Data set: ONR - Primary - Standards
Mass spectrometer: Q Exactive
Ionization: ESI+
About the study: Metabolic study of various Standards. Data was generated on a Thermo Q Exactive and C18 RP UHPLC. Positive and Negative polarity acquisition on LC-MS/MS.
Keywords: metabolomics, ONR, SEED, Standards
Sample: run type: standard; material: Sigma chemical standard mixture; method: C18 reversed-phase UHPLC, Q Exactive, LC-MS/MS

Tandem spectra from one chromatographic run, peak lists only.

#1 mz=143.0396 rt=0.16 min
# faint (below 10%)
56.9427 72.9374 78.9971 83.9299 90.9476 102.0131 102.9703 113.9639 118.9672 119.9510 120.9809
# moderate (10-30%)
97.0077
# intense (above 30% of base peak)
84.9599 120.0237

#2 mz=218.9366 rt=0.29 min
# faint (below 10%)
53.9275 57.9772 62.9823 76.9860 90.9772 149.0122 194.9437 195.9436 201.9254
# moderate (10-30%)
82.9452 218.9363
# intense (above 30% of base peak)
200.9259

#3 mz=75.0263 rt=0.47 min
# faint (below 10%)
55.2314 55.9348 56.7341 56.9426 57.0455 58.0656 58.2554 72.9374
# moderate (10-30%)
57.9352
# intense (above 30% of base peak)
56.9653 62.9901 75.0264

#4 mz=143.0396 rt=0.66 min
# faint (below 10%)
60.9870 72.9376 78.9972 79.0181 83.9298 90.9478 102.0130 102.9702 113.9636 118.9685 119.9509
# moderate (10-30%)
97.0077
# intense (above 30% of base peak)
84.9598 120.0237

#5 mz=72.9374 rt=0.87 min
# faint (below 10%)
56.0500 56.0581 57.0578
# moderate (10-30%)
55.0548 55.9349
# intense (above 30% of base peak)
72.9374

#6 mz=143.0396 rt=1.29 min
# faint (below 10%)
60.9869 72.9374 78.9973 79.0180 88.0233 90.9477 102.0130 102.9704 113.9636 118.9673 119.9510
# moderate (10-30%)
97.0077
# intense (above 30% of base peak)
84.9599 120.0237

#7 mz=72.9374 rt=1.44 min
# faint (below 10%)
56.0582 57.0578
# moderate (10-30%)
55.0548 55.9349
# intense (above 30% of base peak)
72.9375

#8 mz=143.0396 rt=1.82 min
# faint (below 10%)
60.9869 72.9375 78.9972 79.0181 83.9300 102.0130 102.9485 102.9702 113.9637 119.9507 120.9812
# moderate (10-30%)
97.0077
# intense (above 30% of base peak)
84.9598 120.0237

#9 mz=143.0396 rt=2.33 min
# faint (below 10%)
60.9869 70.0129 72.9375 78.9972 79.0181 88.0233 102.0131 102.9703 113.9637 118.9685 143.0396
# moderate (10-30%)
84.9598 97.0077
# intense (above 30% of base peak)
120.0237

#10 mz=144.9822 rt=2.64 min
# faint (below 10%)
62.9295 78.9972 97.0077 102.9703 103.9555 104.0085 120.0237 121.0269 123.0230
# moderate (10-30%)
84.9598 121.9662
# intense (above 30% of base peak)
122.0193

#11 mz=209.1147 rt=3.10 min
# faint (below 10%)
66.0661 66.9359 69.0449 82.0506 185.9224
# moderate (10-30%)
102.9703 143.9972 186.9647
# intense (above 30% of base peak)
84.9599 149.0596 186.9199 209.1150

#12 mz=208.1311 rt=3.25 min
# faint (below 10%)
120.9807 149.0601 162.0075 184.9692 208.1328
# moderate (10-30%)
102.9703 125.9863 143.9969
# intense (above 30% of base peak)
84.9598

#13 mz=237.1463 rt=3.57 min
# faint (below 10%)
94.9008 133.9044 191.0586 203.8024 213.9205 214.9145
# moderate (10-30%)
134.9037
# intense (above 30% of base peak)
237.1462

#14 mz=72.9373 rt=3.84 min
# faint (below 10%)
53.0391 54.9381 56.0499 56.0582 58.0612 59.5215 71.0291
# moderate (10-30%)
55.9349 57.0578
# intense (above 30% of base peak)
55.0547 72.9374

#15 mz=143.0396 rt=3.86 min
# faint (below 10%)
56.9653 60.9581 60.9868 70.0130 78.9973 88.0233 102.0131 102.9703 118.9675 143.0399
# moderate (10-30%)
79.0181 84.9598 97.0077
# intense (above 30% of base peak)
120.0236

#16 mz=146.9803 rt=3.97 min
# faint (below 10%)
97.0076 105.0701 105.9538 119.0854 121.9662 122.0191 123.0227 128.9508 130.0289 142.0254 146.9807
# moderate (10-30%)
64.9277 124.0151
# intense (above 30% of base peak)
123.9645

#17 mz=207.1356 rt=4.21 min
# faint (below 10%)
115.9644 120.9807 149.0595 184.9691 207.1369
# moderate (10-30%)
102.9703 125.9864 143.9968
# intense (above 30% of base peak)
84.9599

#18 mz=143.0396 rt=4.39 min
# faint (below 10%)
56.9652 60.9581 60.9868 70.0129 78.9972 102.0131 102.9704 118.9676 143.0392
# moderate (10-30%)
84.9598 88.0233 97.0077
# intense (above 30% of base peak)
79.0181 120.0236

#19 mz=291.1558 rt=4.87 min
# faint (below 10%)
193.9239 224.9271
# moderate (10-30%)
226.9231
# intense (above 30% of base peak)
291.1575

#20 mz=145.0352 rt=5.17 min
# faint (below 10%)
84.9600 97.0077 103.9556 104.0085 122.9702 145.0353
# moderate (10-30%)
62.9295
# intense (above 30% of base peak)
121.9662 122.0193

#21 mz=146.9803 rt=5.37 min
# faint (below 10%)
62.9295 97.0077 105.9538 121.9662 122.0192 122.9703 146.9800
# moderate (10-30%)
64.9277 124.0149
# intense (above 30% of base peak)
123.9644

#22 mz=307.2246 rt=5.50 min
# faint (below 10%)
220.9068
# moderate (10-30%)
249.1824
# intense (above 30% of base peak)
307.2239

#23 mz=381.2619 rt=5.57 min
# faint (below 10%)
94.0584 157.8717 240.9106 274.1604
# intense (above 30% of base peak)
171.0632 381.2615

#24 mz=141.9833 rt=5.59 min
# faint (below 10%)
56.9653 60.9581 131.9744
# moderate (10-30%)
56.9428 59.9308 70.0130 88.0232 90.9477 97.0078 113.9638
# intense (above 30% of base peak)
72.9375 79.0181 118.9675 120.0237

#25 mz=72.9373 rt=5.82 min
# faint (below 10%)
55.0548 55.0840 56.0500 57.0578 59.5216 71.0293
# moderate (10-30%)
55.9349
# intense (above 30% of base peak)
72.9374

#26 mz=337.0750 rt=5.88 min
# faint (below 10%)
65.9682 119.9218 299.0586
# intense (above 30% of base peak)
337.0740

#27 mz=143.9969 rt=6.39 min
# faint (below 10%)
97.0077 103.9556 122.9702
# moderate (10-30%)
62.9295 122.0193
# intense (above 30% of base peak)
121.9662

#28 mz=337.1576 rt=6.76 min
# faint (below 10%)
70.9579 253.0872 283.9946 309.1345 314.1414
# moderate (10-30%)
271.0993
# intense (above 30% of base peak)
273.1143 291.1250

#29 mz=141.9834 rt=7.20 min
# faint (below 10%)
56.9428 56.9653 100.9565 120.0237 131.9744 141.9835
# moderate (10-30%)
59.9307 70.0129 72.9375 88.0233 90.9479 113.9638
# intense (above 30% of base peak)
79.0181 118.9675

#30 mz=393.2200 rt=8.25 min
# faint (below 10%)
57.0520 184.1174 330.1787 348.1926
# moderate (10-30%)
307.1350 311.1651 327.1616 347.1886
# intense (above 30% of base peak)
309.1501 329.1771

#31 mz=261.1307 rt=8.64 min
# faint (below 10%)
55.9591 58.0657
# intense (above 30% of base peak)
261.1311

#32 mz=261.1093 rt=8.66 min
# moderate (10-30%)
101.9553 218.1407
# intense (above 30% of base peak)
261.1082

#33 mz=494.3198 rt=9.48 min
# faint (below 10%)
107.0284 128.0178 138.0355 404.1278 442.3438 453.4016 454.7878
# moderate (10-30%)
57.0702 421.2286
# intense (above 30% of base peak)
253.0423 309.1045 365.1674

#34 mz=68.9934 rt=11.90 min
# moderate (10-30%)
57.9353
# intense (above 30% of base peak)
55.9349

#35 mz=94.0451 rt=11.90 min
# faint (below 10%)
53.0391 53.9979 58.9983 60.0218 62.0242 67.9352 72.0281 77.0086 82.0141 91.0007
# moderate (10-30%)
80.0345
# intense (above 30% of base peak)
71.0294

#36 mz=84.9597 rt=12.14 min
# faint (below 10%)
67.9352 74.9755
# intense (above 30% of base peak)
56.9653 71.9521 84.9598

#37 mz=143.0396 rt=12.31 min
# faint (below 10%)
72.9374 78.9972 79.0181 83.9299 90.9477 102.0130 102.9704 113.9637 118.9679 119.9513 120.9650
# moderate (10-30%)
84.9598 97.0077
# intense (above 30% of base peak)
120.0236
